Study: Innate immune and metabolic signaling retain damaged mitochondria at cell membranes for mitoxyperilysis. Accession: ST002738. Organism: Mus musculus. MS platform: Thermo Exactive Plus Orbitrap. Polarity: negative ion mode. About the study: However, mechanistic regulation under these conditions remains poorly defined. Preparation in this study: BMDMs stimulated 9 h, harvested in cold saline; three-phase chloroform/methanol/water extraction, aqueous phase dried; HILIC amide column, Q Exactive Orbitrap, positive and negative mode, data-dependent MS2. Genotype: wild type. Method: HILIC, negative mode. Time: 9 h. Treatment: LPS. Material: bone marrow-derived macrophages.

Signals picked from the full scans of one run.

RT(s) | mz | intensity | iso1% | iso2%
1106 | 664.009 | 5.7e5 | - | -
1106 | 335.996 | 4.2e5 | - | -
1106 | 215.033 | 3.5e5 | - | -
1106 | 609.996 | 3.0e5 | - | -
1106 | 530.006 | 1.9e5 | - | -
1106 | 816.033 | 1.6e5 | - | -
1106 | 206.968 | 1.4e5 | - | -
1106 | 612.012 | 1.2e5 | - | -
1108 | 272.021 | 6.0e5 | - | -
1108 | 354.024 | 5.3e5 | - | -
1108 | 838.048 | 5.2e5 | - | -
1108 | 376.006 | 4.4e5 | - | -
1108 | 385.017 | 3.4e5 | - | -
1108 | 458.009 | 3.0e5 | - | -
1108 | 140.973 | 2.9e5 | - | -
1108 | 704.021 | 2.8e5 | - | -
1108 | 260.089 | 2.8e5 | - | -
1108 | 756.504 | 2.7e5 | - | -
1108 | 141.037 | 1.8e5 | - | -
1108 | 447.985 | 1.5e5 | - | -
1108 | 141.040 | 1.3e5 | - | -
1108 | 179.976 | 1.3e5 | - | -
1108 | 140.989 | 6.9e4 | - | -
1110 | 341.026 | 5.0e5 | - | -
1110 | 445.011 | 4.2e5 | - | -
1110 | 527.013 | 3.0e5 | - | -
1110 | 303.070 | 2.6e5 | - | -
1110 | 129.019 | 2.2e5 | - | -
1110 | 857.002 | 2.0e5 | - | -
1110 | 423.029 | 1.7e5 | - | -
1110 | 786.024 | 1.4e5 | - | -
1110 | 181.014 | 1.3e5 | - | -
1110 | 141.052 | 1.0e5 | - | -
1110 | 140.983 | 8.8e4 | - | -
1110 | 505.768 | 5.1e4 | - | -
1113 | 692.994 | 5.4e5 | - | -
1113 | 304.525 | 3.2e5 | - | -
1113 | 632.040 | 2.2e5 | - | -
1113 | 115.040 | 2.0e5 | - | -
1113 | 288.971 | 1.4e5 | - | -
1113 | 101.024 | 1.4e5 | - | -
1113 | 402.133 | 1.4e5 | - | -
1113 | 798.007 | 1.2e5 | - | -
1113 | 363.007 | 1.2e5 | - | -
1113 | 171.139 | 7.0e4 | - | -
1113 | 210.000 | 6.6e4 | - | -
1113 | 71.013 | 5.8e4 | - | -
1113 | 335.034 | 5.8e4 | - | -
1113 | 213.002 | 5.3e4 | - | -
1115 | 692.000 | 3.7e5 | - | -
1115 | 91.633 | 3.4e5 | - | -
1115 | 82.003 | 3.2e5 | - | -
1115 | 289.033 | 3.1e5 | - | -
1115 | 203.067 | 2.6e5 | - | -
1115 | 800.053 | 1.5e5 | - | -
1117 | 785.019 | 1.7e5 | - | -
1117 | 140.992 | 1.4e5 | - | -
1117 | 365.982 | 1.4e5 | - | -
1117 | 143.992 | 1.3e5 | - | -
1120 | 549.038 | 6.8e5 | - | -
1120 | 631.043 | 4.0e5 | - | -
1120 | 275.088 | 3.8e5 | - | -
1120 | 735.029 | 2.8e5 | - | -
1120 | 865.034 | 1.8e5 | - | -
1120 | 856.008 | 1.5e5 | - | -
1120 | 408.173 | 1.4e5 | - | -
1120 | 480.985 | 5.3e4 | - | -
1122 | 338.066 | 3.8e5 | - | -
1122 | 326.170 | 3.6e5 | - | -
1122 | 244.167 | 3.6e5 | - | -
1122 | 140.009 | 1.3e5 | - | -
1122 | 147.947 | 1.3e5 | - | -
1122 | 797.505 | 1.3e5 | - | -
1122 | 215.010 | 1.2e5 | - | -
1122 | 744.016 | 1.2e5 | - | -
1122 | 156.028 | 1.1e5 | - | -
1122 | 670.910 | 1.1e5 | - | -
1122 | 390.001 | 5.0e4 | - | -
1122 | 504.996 | 4.9e4 | - | -
1124 | 692.976 | 6.0e5 | 16 | -
1124 | 610.990 | 5.6e5 | - | -
1124 | 478.984 | 5.0e5 | - | -
1124 | 141.061 | 3.2e5 | - | -
1124 | 783.029 | 2.6e5 | - | -
1124 | 360.048 | 2.0e5 | - | -
1124 | 281.982 | 1.7e5 | - | -
1124 | 144.025 | 1.6e5 | - | -
1124 | 228.063 | 1.2e5 | - | -
1124 | 530.007 | 1.2e5 | - | -
1124 | 258.047 | 4.3e4 | - | -
1127 | 773.001 | 8.7e5 | 31 | -
1127 | 261.073 | 8.6e5 | - | -
1127 | 283.055 | 3.1e5 | - | -
1127 | 867.024 | 2.3e5 | 58 | -
1127 | 826.022 | 1.9e5 | - | -
1127 | 264.109 | 1.7e5 | - | -
1127 | 693.998 | 1.4e5 | - | -
1127 | 401.006 | 1.3e5 | - | -
1127 | 140.985 | 9.5e4 | - | -
1127 | 538.011 | 7.8e4 | - | -
